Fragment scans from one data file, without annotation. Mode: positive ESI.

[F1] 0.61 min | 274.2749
strong (>30%): 274.274
weak (<5%): 86.868 152.268 234.517

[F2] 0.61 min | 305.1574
strong (>30%): 305.157
weak (<5%): 287.128

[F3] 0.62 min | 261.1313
strong (>30%): 261.131

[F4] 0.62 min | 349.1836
strong (>30%): 349.184

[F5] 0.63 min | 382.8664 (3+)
strong (>30%): 164.930 266.879 284.889
medium (5-30%): 142.948 244.896 262.906 364.854
weak (<5%): 91.374

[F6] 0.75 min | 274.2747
strong (>30%): 274.274
weak (<5%): 77.620 79.916 91.368 250.985

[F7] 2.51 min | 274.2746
strong (>30%): 274.274
weak (<5%): 70.061 119.164 134.042 212.614

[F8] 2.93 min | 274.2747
strong (>30%): 274.274
weak (<5%): 82.700 106.353 125.910 158.325 173.269 224.413 260.526 262.864

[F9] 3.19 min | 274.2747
strong (>30%): 274.274
weak (<5%): 117.074 241.781

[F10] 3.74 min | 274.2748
strong (>30%): 274.274
weak (<5%): 91.184 154.683 204.220

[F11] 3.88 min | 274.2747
strong (>30%): 274.274
weak (<5%): 83.570 106.086 119.951

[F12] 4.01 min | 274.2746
strong (>30%): 274.274
weak (<5%): 91.368 177.132 212.940

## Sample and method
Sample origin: Homo sapiens
MS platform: Thermo Q Exactive Orbitrap
Run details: material: LNCaP AI cells; method: positive polarity, reversed-phase C18; extract: butanol-methanol (1:1); chromatography: Reversed phase; Acquity CSH C18 (100 x 2.1mm, 1.7um)
Study: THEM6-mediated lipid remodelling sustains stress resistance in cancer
